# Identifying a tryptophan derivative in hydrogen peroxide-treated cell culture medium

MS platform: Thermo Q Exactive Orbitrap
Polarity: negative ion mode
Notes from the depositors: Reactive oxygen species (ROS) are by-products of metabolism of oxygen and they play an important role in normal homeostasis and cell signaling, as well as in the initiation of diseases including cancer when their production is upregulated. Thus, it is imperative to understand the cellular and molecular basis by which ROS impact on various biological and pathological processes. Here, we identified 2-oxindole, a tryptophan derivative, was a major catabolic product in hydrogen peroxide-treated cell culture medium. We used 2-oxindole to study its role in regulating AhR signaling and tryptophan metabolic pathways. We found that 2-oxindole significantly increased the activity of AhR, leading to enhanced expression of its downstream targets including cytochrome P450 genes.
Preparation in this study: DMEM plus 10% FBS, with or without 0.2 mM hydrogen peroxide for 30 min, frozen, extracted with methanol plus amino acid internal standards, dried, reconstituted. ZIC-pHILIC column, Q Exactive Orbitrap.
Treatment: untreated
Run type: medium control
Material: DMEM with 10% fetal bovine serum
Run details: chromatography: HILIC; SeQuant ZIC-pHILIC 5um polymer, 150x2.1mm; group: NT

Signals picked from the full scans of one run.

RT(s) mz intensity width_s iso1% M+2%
1466 258.559 1.2e5 35 - -
1466 331.894 1.1e5 33 - -
1466 442.891 1.1e5 43 - -
1466 115.443 9.9e4 38 - -
1466 611.827 9.0e4 27 - -
1466 932.697 8.8e4 31 - -
1466 100.563 7.8e4 21 - -
1466 68.600 7.4e4 17 - -
1468 163.073 2.3e5 10 - -
1468 207.953 2.3e5 40 - -
1468 789.782 2.2e5 14 - -
1468 738.114 1.9e5 25 - -
1468 454.853 1.8e5 35 - -
1468 229.121 1.7e5 30 - -
1468 809.791 1.6e5 27 - -
1468 349.389 1.6e5 35 - -
1468 162.846 1.6e5 21 - -
1468 638.162 1.3e5 29 - -
1468 970.684 1.3e5 30 - -
1468 380.890 1.1e5 33 - -
1468 186.998 9.9e4 42 - -
1468 754.418 9.7e4 31 - -
1468 653.318 9.5e4 29 - -
1468 703.515 9.5e4 36 - -
1468 882.782 8.9e4 32 - -
1468 722.145 8.4e4 23 - -
1468 540.820 8.4e4 17 - -
1468 223.511 7.8e4 41 - -
1468 194.646 6.2e4 21 - -
1471 825.064 1.7e5 16 - -
1471 950.690 1.6e5 27 - -
1471 628.517 1.6e5 36 - -
1471 798.799 1.5e5 29 - -
1471 168.972 1.5e5 33 - -
1471 684.110 1.5e5 18 - -
1471 461.768 1.4e5 36 - -
1471 226.269 1.3e5 40 - -
1471 353.545 1.2e5 25 - -
1471 842.764 1.2e5 31 - -
1471 134.594 1.1e5 38 - -
1471 133.887 1.1e5 39 - -
1471 776.818 1.1e5 23 - -
1471 409.867 1.0e5 23 - -
1471 705.774 9.9e4 19 - -
1471 162.846 8.4e4 45 - -
1471 931.195 6.9e4 17 - -
1471 645.486 6.8e4 10 - -
1471 67.604 6.4e4 19 - -
1471 80.069 6.0e4 27 - -
1471 133.274 5.8e4 16 - -
1473 348.004 2.1e5 36 - -
1473 727.781 2.1e5 23 - -
1473 368.397 2.1e5 32 - -
1473 866.718 2.1e5 23 - -
1473 873.381 2.0e5 19 - -
1473 692.835 2.0e5 27 - -
1473 364.880 1.7e5 36 - -
1473 569.335 1.7e5 35 85 -
1473 746.757 1.6e5 19 - -
1473 279.342 1.5e5 36 - -
1473 558.344 1.4e5 28 104 -
1473 353.542 1.4e5 32 - -
1473 143.006 1.4e5 16 - -
1473 226.267 1.3e5 10 - -
1473 112.022 1.2e5 38 - -
1473 69.786 1.2e5 28 - -
1473 895.747 1.1e5 21 - -
1473 434.855 1.0e5 23 - -
1473 200.944 1.0e5 23 - -
1473 708.804 9.5e4 14 - -
1473 660.144 9.3e4 21 - -
1473 79.939 9.1e4 28 - -
1473 93.018 8.9e4 79 - -
1473 88.386 8.8e4 30 - -
1473 69.836 7.4e4 39 - -
1473 207.003 7.2e4 25 - -
1473 81.883 6.8e4 21 - -
1475 516.353 2.5e5 27 43 -
1475 74.269 2.5e5 19 - -
1475 463.371 2.5e5 31 - -
1475 714.817 2.4e5 22 - -
1475 758.781 2.4e5 30 - -
1475 853.756 2.2e5 21 - -
1475 261.918 2.1e5 28 - -
1475 85.453 2.0e5 19 - -
1475 813.737 2.0e5 27 - -
1475 789.741 2.0e5 23 - -
1475 730.786 2.0e5 21 - -
1475 655.791 2.0e5 25 - -
1475 241.921 2.0e5 28 - -
1475 845.226 1.9e5 19 - -
1475 725.808 1.8e5 27 - -
1475 983.675 1.8e5 29 - -
1475 702.793 1.7e5 30 - -
1475 538.335 1.6e5 31 - -
1475 682.126 1.4e5 36 - -
1475 745.819 1.4e5 27 - -
1475 410.388 1.3e5 36 - -
1475 710.121 1.3e5 19 - -
1475 642.328 1.2e5 14 - -
1475 358.908 1.2e5 39 - -
1475 78.487 1.2e5 34 - -
1475 71.541 1.2e5 16 - -
1475 268.844 1.2e5 40 - -
1475 898.211 1.1e5 10 - -
1475 580.326 1.1e5 35 - -
1475 668.786 1.1e5 18 - -
1475 229.938 1.0e5 34 - -
1475 93.243 9.9e4 28 - -
1475 600.336 9.5e4 30 - -
1475 133.886 8.5e4 46 - -
1475 506.625 7.9e4 40 - -
1475 88.385 7.9e4 37 - -
1475 78.293 7.8e4 39 - -
1475 468.856 7.4e4 27 - -
1475 203.791 6.9e4 26 - -
1475 108.658 6.2e4 35 - -
1477 747.791 2.5e5 31 - -
1477 452.380 2.4e5 25 - -
1477 144.943 2.1e5 34 - -
1477 719.097 2.0e5 20 - -
1477 402.372 1.9e5 32 - -
1477 485.352 1.9e5 21 - -
1477 83.024 1.9e5 14 - -
1477 248.971 1.8e5 21 - -
1477 756.809 1.7e5 29 - -
1477 362.891 1.7e5 33 - -
1477 494.371 1.5e5 28 - -
1477 864.746 1.4e5 28 - -
1477 688.138 1.4e5 18 - -
1477 667.471 1.4e5 25 - -
1477 774.750 1.4e5 16 - -
1477 878.211 1.4e5 31 - -
1477 905.065 1.3e5 29 - -
1477 406.871 1.3e5 18 - -
1477 717.447 1.3e5 27 - -
1477 91.416 1.2e5 34 - -
1477 311.897 1.2e5 37 - -
1477 701.477 1.2e5 23 - -
1477 893.773 1.2e5 14 - -
1477 502.887 1.0e5 24 - -
1477 602.309 1.0e5 23 - -
1477 440.693 9.3e4 37 115 -
1477 246.898 9.2e4 27 - -
1477 68.959 9.1e4 34 - -
1477 82.094 8.9e4 25 - -
1477 95.962 8.6e4 19 - -
1477 121.881 8.3e4 46 - -
1477 117.404 5.6e4 19 - -
1479 769.772 2.5e5 32 - -
1479 732.429 2.3e5 18 - -
1479 683.776 2.3e5 14 - -
1479 353.889 2.0e5 37 - -
1479 661.450 1.9e5 10 - -
1479 81.990 1.9e5 27 - -
1479 182.999 1.8e5 21 - -
1479 303.618 1.8e5 23 - -
1479 68.601 1.7e5 33 - -
1479 368.009 1.6e5 31 - -
1479 303.909 1.5e5 27 - -
1479 82.974 1.5e5 22 - -
1479 820.783 1.4e5 29 - -
1479 179.986 1.3e5 22 - -
1479 472.840 1.2e5 38 - -
1479 242.945 1.2e5 30 - -
1479 283.913 1.2e5 21 - -
1479 450.842 1.2e5 24 - -
1479 157.131 1.1e5 22 - -
1479 178.962 8.8e4 36 - -
1479 80.024 8.5e4 23 - -
1479 100.564 8.4e4 25 - -
1479 225.968 8.3e4 21 - -
1481 527.344 2.4e5 34 - -
1481 811.763 2.2e5 22 - -
1481 650.844 2.2e5 18 - -
1481 145.006 2.1e5 39 - -
1481 547.353 1.9e5 25 - -
1481 122.992 1.9e5 35 - -
1481 186.971 1.8e5 53 - -
1481 724.775 1.7e5 23 - -
1481 686.779 1.6e5 31 - -
1481 703.826 1.6e5 27 - -
1481 114.935 1.6e5 113 - -
1481 123.016 1.5e5 37 - -
1481 692.783 1.4e5 28 - -
1481 185.975 1.4e5 40 - -
1481 695.464 1.4e5 20 - -
1481 101.040 1.3e5 10 - -
1481 268.846 1.1e5 31 - -
1481 373.885 1.1e5 43 - -
1481 185.013 1.0e5 45 - -
1481 751.454 9.6e4 14 - -
1481 761.255 9.5e4 18 - -
1481 85.325 8.8e4 23 - -
1481 366.884 8.7e4 41 - -
1481 299.265 8.5e4 16 - -
1481 124.053 8.2e4 40 - -
1481 228.742 8.1e4 18 - -
1481 69.786 8.0e4 35 - -
1481 77.329 7.3e4 23 - -
